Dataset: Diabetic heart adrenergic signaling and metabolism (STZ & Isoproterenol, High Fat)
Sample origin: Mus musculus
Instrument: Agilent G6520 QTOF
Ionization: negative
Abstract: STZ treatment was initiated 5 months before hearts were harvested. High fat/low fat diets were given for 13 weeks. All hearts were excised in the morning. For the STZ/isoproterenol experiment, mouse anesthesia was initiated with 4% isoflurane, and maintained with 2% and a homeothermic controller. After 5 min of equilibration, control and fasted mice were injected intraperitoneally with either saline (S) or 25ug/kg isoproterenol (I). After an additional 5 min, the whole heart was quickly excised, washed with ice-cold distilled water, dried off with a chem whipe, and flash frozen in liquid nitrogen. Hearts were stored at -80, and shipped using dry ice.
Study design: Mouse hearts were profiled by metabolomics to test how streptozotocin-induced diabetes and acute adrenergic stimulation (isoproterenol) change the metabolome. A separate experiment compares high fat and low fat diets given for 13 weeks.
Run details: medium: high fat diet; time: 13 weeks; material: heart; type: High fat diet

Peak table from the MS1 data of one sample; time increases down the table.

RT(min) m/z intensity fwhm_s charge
1.06 521.098 8.7e2 22 -
1.09 282.243 1.3e3 11 -
1.11 465.115 1.1e3 7 -
1.14 679.505 9.2e2 18 -
1.17 422.221 8.4e2 57 -
1.19 120.036 1.0e3 46 -
1.24 465.122 1.1e3 10 -
1.26 671.576 1.2e3 55 -
1.27 391.278 1.1e3 11 -
1.27 658.558 9.0e2 16 -
1.27 249.032 8.6e2 12 -
1.29 896.589 8.4e2 10 -
1.31 636.198 9.2e2 23 -
1.32 817.554 1.0e3 18 -
1.35 198.950 8.6e2 40 -
1.37 146.025 9.6e2 37 -
1.39 637.195 1.3e3 75 -
1.42 683.572 1.2e3 56 -
1.44 636.196 9.9e2 16 -
1.45 652.527 8.2e2 16 -
1.47 680.550 9.5e2 15 -
1.47 766.522 9.3e2 43 -
1.49 391.277 1.2e3 9 -
1.49 564.524 1.0e3 15 -
1.50 685.585 9.1e2 60 -
1.52 591.543 1.7e3 22 -
1.52 630.516 1.1e3 24 -
1.52 233.041 1.0e3 9 -
1.52 672.545 9.6e2 13 -
1.54 600.223 1.0e3 20 -
1.54 846.571 9.0e2 15 -
1.54 227.195 8.7e2 50 -
1.54 208.068 8.1e2 12 -
1.55 650.559 1.4e3 17 1
1.55 465.119 1.3e3 12 1
1.55 618.569 1.2e3 29 1
1.55 303.225 9.1e2 15 -
1.57 629.514 2.9e3 55 -
1.57 406.149 1.9e3 19 -
1.57 289.053 1.3e3 91 -
1.57 671.575 1.2e3 15 -
1.57 652.534 9.5e2 11 -
1.57 479.170 8.9e2 17 -
1.57 701.494 8.7e2 10 1
1.59 590.539 4.1e3 16 -
1.59 849.487 2.2e3 84 -
1.59 679.519 9.4e2 16 -
1.59 407.149 9.0e2 7 -
1.64 445.182 1.2e3 5 -
1.64 874.510 1.1e3 18 -
1.65 122.965 4.2e3 14 -
1.65 812.504 1.8e3 14 1
1.65 275.100 1.4e3 10 -
1.65 232.997 1.2e3 50 -
1.65 431.168 9.1e2 6 -
1.67 339.027 2.1e3 6 1
1.67 249.031 1.8e3 10 -
1.67 136.888 1.0e3 24 -
1.67 415.157 9.1e2 6 -
1.67 501.241 8.8e2 9 -
1.67 390.120 8.7e2 9 -
1.69 345.083 4.6e3 9 1
1.69 274.046 3.2e3 8 -
1.69 388.125 2.1e3 9 -
1.69 402.128 1.4e3 9 -
1.69 276.044 1.4e3 10 -
1.69 208.931 1.3e3 13 -
1.69 331.098 1.2e3 7 -
1.69 503.256 1.1e3 11 -
1.69 489.261 9.6e2 8 -
1.69 317.087 9.5e2 7 -
1.70 325.018 3.9e3 10 1
1.70 487.267 1.3e3 8 -
1.70 286.904 1.3e3 9 -
1.70 389.112 1.2e3 10 -
1.70 329.086 1.2e3 9 -
1.70 502.249 8.8e2 10 -
1.70 176.978 8.6e2 8 -
1.70 486.235 8.3e2 7 -
1.70 215.030 8.1e2 10 -
1.72 937.985 1.8e3 31 -
1.72 316.059 1.0e3 5 -
1.72 288.063 8.9e2 8 -
1.72 472.235 8.7e2 10 -
1.72 198.891 8.3e2 9 -
1.72 204.908 8.1e2 15 -
1.74 232.919 3.9e3 10 -
1.74 188.935 2.2e3 13 -
1.74 470.242 1.5e3 13 -
1.74 160.838 9.9e2 12 -
1.74 138.938 9.4e2 15 -
1.75 258.914 1.1e3 13 -
1.77 355.104 3.8e3 16 1
1.77 461.180 1.6e3 12 -
1.77 162.835 9.1e2 17 -
1.77 199.800 8.9e2 15 -
1.79 141.014 3.1e3 14 -
1.79 197.803 1.9e3 11 -
1.79 548.288 1.5e3 14 -
1.79 116.964 1.5e3 12 -
1.79 180.925 1.0e3 14 -
1.80 439.247 3.2e3 5 -
1.80 195.807 1.5e3 10 -
1.80 545.269 1.2e3 8 -
1.82 519.246 1.9e3 7 -
1.82 465.204 1.2e3 7 -
1.84 431.211 2.7e3 15 -
1.84 491.225 2.1e3 15 -
1.84 517.224 2.1e3 5 -
1.84 537.256 1.9e3 7 -
1.84 469.226 1.6e3 17 -
1.84 621.301 1.3e3 9 1
1.84 468.231 1.2e3 7 -
1.84 681.308 1.1e3 12 -
1.84 263.107 8.9e2 5 -
1.85 600.500 2.1e3 13 1
1.85 601.318 1.9e3 20 -
1.85 467.202 1.8e3 10 -
1.85 565.279 1.7e3 10 -
1.85 522.273 1.5e3 25 -
1.85 471.231 1.4e3 12 -
1.85 314.095 1.3e3 11 -
1.85 417.066 1.1e3 8 -
1.85 486.261 9.2e2 7 -
1.85 594.323 8.9e2 6 -
1.85 449.273 8.8e2 17 -
1.85 279.051 8.7e2 5 -
1.87 523.277 2.7e3 35 1
1.87 573.300 1.6e3 29 -
1.87 591.311 1.4e3 15 -
1.87 524.272 9.5e2 10 -
1.89 547.285 3.6e3 20 -
1.89 315.089 3.2e3 23 -
1.89 493.212 2.9e3 14 -
1.89 593.328 2.4e3 20 -
1.89 519.255 2.2e3 19 -
1.89 495.228 2.2e3 20 -
1.89 508.248 2.1e3 18 -
1.89 603.949 1.7e3 36 -
1.89 607.330 1.5e3 19 -
1.89 595.321 1.1e3 19 -
1.89 592.329 1.0e3 23 -
1.89 476.297 1.0e3 8 -
1.89 536.256 9.5e2 5 -
1.89 497.235 9.1e2 9 -
1.89 510.263 8.1e2 7 -
1.90 504.299 4.5e3 20 -
1.90 297.239 4.3e3 19 -
1.90 521.270 4.1e3 36 -
1.90 583.349 3.8e3 16 -
1.90 576.319 3.8e3 20 -
1.90 459.248 3.6e3 13 -
1.90 506.313 3.0e3 16 -
1.90 484.246 2.4e3 15 -
1.90 567.305 2.1e3 19 -
1.90 479.205 1.9e3 9 -
1.90 455.210 1.7e3 12 -
1.90 243.184 1.3e3 17 -
1.90 500.345 1.3e3 20 -
1.90 507.309 1.2e3 20 -
1.90 572.294 1.0e3 6 -
1.90 474.233 1.0e3 16 -
1.90 239.157 1.0e3 11 -
1.90 681.541 1.0e3 10 -
1.90 180.015 8.4e2 11 -
1.92 483.242 4.2e3 17 -
1.92 566.312 4.0e3 19 -
1.92 494.311 3.5e3 10 -
1.92 550.302 3.0e3 17 -
1.92 464.291 2.0e3 16 -
1.92 621.311 1.5e3 11 -
1.92 568.325 1.4e3 19 -
1.92 357.925 1.3e3 17 -
1.92 693.958 1.3e3 35 -
1.92 447.186 1.2e3 6 -
1.92 608.336 1.1e3 18 -
1.92 612.293 1.1e3 17 -
1.92 469.938 9.9e2 10 -
1.92 116.906 9.6e2 13 -
1.92 849.504 9.5e2 4 -
1.94 242.172 3.7e3 16 -
1.94 581.948 3.6e3 19 -
1.94 494.306 2.9e3 20 1
1.94 441.275 2.6e3 8 -
1.94 493.218 2.4e3 20 -
1.94 489.226 2.3e3 15 -
1.94 460.251 1.9e3 11 -
1.94 518.301 1.8e3 12 -
1.94 515.228 1.8e3 15 -
1.94 509.241 1.7e3 12 -
1.94 596.297 1.6e3 17 -
1.94 367.232 1.4e3 9 -
1.94 468.241 1.3e3 15 -
1.94 564.317 1.2e3 13 -
1.94 479.287 1.1e3 9 -
1.94 217.114 1.1e3 15 -
1.94 590.279 1.0e3 9 -
1.94 545.275 1.0e3 13 -
1.94 512.270 9.6e2 6 -
1.94 976.548 9.1e2 14 -
1.94 525.264 9.0e2 9 -
1.95 542.337 3.8e3 11 -
1.95 629.509 3.7e3 13 -
1.95 482.231 3.3e3 14 -
1.95 574.303 3.2e3 19 -
1.95 682.571 3.0e3 14 1
1.95 507.242 2.6e3 20 -
1.95 508.325 2.1e3 17 -
1.95 543.325 1.6e3 9 -
1.95 588.275 1.0e3 18 -
1.95 564.529 1.0e3 8 -
1.95 118.901 8.8e2 9 -
1.95 171.098 8.4e2 19 -
1.97 513.219 3.3e3 17 -
1.97 269.216 2.0e3 19 -
1.97 511.274 1.8e3 11 -
1.97 505.302 1.7e3 12 -
1.97 509.254 1.5e3 7 -
1.97 527.290 1.0e3 16 -
1.97 705.979 9.9e2 14 -
1.97 217.110 9.2e2 10 -
1.97 472.309 9.1e2 17 -
1.98 656.549 3.7e3 15 -
1.98 152.992 2.5e3 19 -
1.98 419.271 2.1e3 12 1
1.98 324.283 2.0e3 13 -
1.98 455.306 1.4e3 13 -
1.98 289.133 1.4e3 24 -
1.98 662.276 1.4e3 13 -
1.98 395.259 1.3e3 12 -
1.98 892.588 1.1e3 21 -
1.98 590.292 1.1e3 20 -
1.98 116.960 1.1e3 15 -
1.98 215.161 9.3e2 16 -
1.98 472.316 8.3e2 8 -
2.00 585.336 4.3e3 16 1
2.00 465.309 3.1e3 16 1
2.00 295.229 2.7e3 11 -
2.00 144.043 1.9e3 28 -
2.00 265.248 1.6e3 14 -
2.00 319.128 1.4e3 18 -
2.00 146.078 1.2e3 19 -
2.00 515.336 1.1e3 9 -
2.00 572.287 1.1e3 13 -
2.02 239.232 3.0e3 17 -
2.02 326.299 2.9e3 15 -
2.02 287.155 2.6e3 15 -
2.02 485.289 2.3e3 10 -
2.02 394.258 2.2e3 10 -
2.02 308.269 1.9e3 17 -
2.02 632.583 1.8e3 14 1
2.02 225.180 1.5e3 12 -
2.02 322.268 1.5e3 13 -
2.02 251.195 1.5e3 16 -
2.02 265.105 1.5e3 18 -
2.02 313.246 1.3e3 11 -
2.02 595.333 9.3e2 16 -
2.03 277.208 3.0e3 16 -
2.03 441.286 2.2e3 7 1
2.03 168.063 1.8e3 17 -
2.03 537.265 1.8e3 27 -
2.03 341.207 1.5e3 6 -
2.03 134.046 1.4e3 16 -
2.03 440.261 1.4e3 7 -
2.03 698.500 1.2e3 10 -
2.03 343.217 1.1e3 16 -
2.03 817.596 1.1e3 14 -
2.03 202.105 1.1e3 17 -
2.03 514.221 1.1e3 12 -
2.03 405.283 1.1e3 8 -
2.05 311.231 4.5e3 16 -
2.05 157.119 2.8e3 16 -
2.05 481.294 2.6e3 9 -
2.05 211.079 2.4e3 11 -
2.05 213.122 1.6e3 24 -
2.05 630.498 1.4e3 9 -
2.05 896.614 1.4e3 11 1
2.05 704.541 9.3e2 4 -
2.07 618.569 4.6e3 15 -
2.07 473.214 3.7e3 18 1
2.07 345.273 1.8e3 13 -
2.07 123.010 1.8e3 15 -
2.07 600.312 1.5e3 8 -
2.07 553.192 1.5e3 9 -
2.07 636.243 1.2e3 11 -
2.07 366.329 1.2e3 9 -
2.08 462.283 3.3e3 21 -
2.08 599.222 3.1e3 13 1
2.08 123.008 2.4e3 18 -
2.08 263.109 1.5e3 18 -
2.08 793.289 1.1e3 13 -
2.08 548.293 9.8e2 18 -
2.10 634.601 4.3e3 13 1
2.10 122.041 2.3e3 17 -
2.10 112.049 2.0e3 17 -
2.10 263.112 1.6e3 10 -
2.12 371.059 4.3e3 11 -
2.12 285.094 4.0e3 14 -
2.12 706.612 3.6e3 7 -
2.12 311.284 3.4e3 11 1
2.12 149.006 3.3e3 10 -
2.12 648.614 3.2e3 13 1
2.12 224.024 3.0e3 4 -
2.12 620.584 3.0e3 14 1
2.12 619.573 2.6e3 16 -
2.12 708.628 2.5e3 11 -
2.12 694.619 2.5e3 10 1
2.12 473.374 1.9e3 12 -
2.12 359.111 1.8e3 10 -
2.12 91.020 1.8e3 9 -
2.12 225.022 1.7e3 13 -
2.12 489.214 1.2e3 4 -
2.12 716.581 1.0e3 4 -
2.13 652.524 3.6e3 11 -
2.13 728.539 2.3e3 10 -
2.13 477.342 2.1e3 5 -
2.13 372.061 1.9e3 12 -
2.13 894.589 1.1e3 22 -
2.13 594.338 9.1e2 9 -
2.13 777.546 8.3e2 7 -
2.15 849.489 4.1e3 5 -
2.15 222.093 3.6e3 22 -
2.15 850.484 3.6e3 11 1
2.15 108.994 3.1e3 21 -
2.15 749.519 2.6e3 6 -
2.15 778.557 1.8e3 12 -
2.15 726.534 1.0e3 33 -
2.17 795.572 4.5e3 12 -
2.17 822.601 4.5e3 9 1
2.17 551.320 4.4e3 23 -
2.17 260.068 4.0e3 11 -
2.17 439.248 3.7e3 7 1
2.17 816.537 3.4e3 8 -
2.17 421.293 2.9e3 11 -
2.17 849.629 2.8e3 5 1
2.17 820.565 2.5e3 11 -
2.17 834.572 2.1e3 8 -
2.17 819.592 1.7e3 8 -
2.17 1009.725 1.7e3 10 -
2.17 898.593 1.6e3 10 -
2.17 600.499 1.4e3 12 -
2.17 449.167 1.3e3 17 -
2.17 539.269 1.2e3 13 -
2.17 509.347 1.2e3 10 -
2.17 316.089 1.1e3 12 -
2.17 725.530 1.0e3 9 -
2.17 302.059 1.0e3 13 -
2.17 269.051 9.2e2 9 -
2.17 780.552 9.0e2 12 -
2.17 900.594 8.6e2 12 -
2.17 1035.736 8.5e2 10 -
2.18 513.325 3.5e3 9 1
2.18 587.311 3.5e3 12 -
2.18 421.136 2.9e3 27 1
2.18 441.260 2.4e3 10 -
2.18 587.390 2.3e3 8 1
2.18 754.540 1.7e3 16 -
2.18 836.606 1.4e3 11 1
2.20 419.284 2.9e3 13 1
2.20 847.597 2.8e3 9 -
2.20 753.528 2.1e3 4 -
2.20 757.534 1.8e3 12 -
2.20 935.599 1.5e3 8 1
2.20 447.320 1.2e3 10 -
2.20 827.564 9.9e2 13 -
2.22 1121.675 3.1e3 9 1
2.22 613.411 2.1e3 7 -
2.22 589.316 1.9e3 6 -
2.22 734.527 1.3e3 7 -
2.22 590.306 1.2e3 6 -
2.22 832.622 1.2e3 12 1
2.22 696.585 1.1e3 8 -
2.22 737.329 1.0e3 13 -
2.22 745.547 8.8e2 9 -
2.22 739.324 8.3e2 10 -
2.23 717.518 1.4e3 6 -
2.23 767.537 1.2e3 14 -
2.23 842.951 9.2e2 12 -
2.23 825.578 9.1e2 13 1
2.23 718.538 8.6e2 7 -
2.25 602.516 4.0e3 8 -
2.25 991.932 2.3e3 17 -
2.25 604.521 1.7e3 9 -
2.25 1017.201 1.7e3 9 1
2.25 737.557 1.4e3 14 1
2.25 1015.203 1.2e3 9 1
2.25 423.297 1.1e3 9 -
2.27 710.546 1.9e3 13 -
2.27 1121.997 1.6e3 26 -
2.27 752.552 1.3e3 16 -
2.27 758.552 9.4e2 9 -
2.27 829.553 8.3e2 12 -
2.27 828.573 8.2e2 8 -
2.28 580.330 3.0e3 4 -
2.28 707.519 2.6e3 13 1
2.28 199.033 2.0e3 15 -
2.28 589.311 1.6e3 8 -
2.28 701.568 1.3e3 8 -
2.28 938.973 1.3e3 30 -
2.28 648.606 1.3e3 12 -
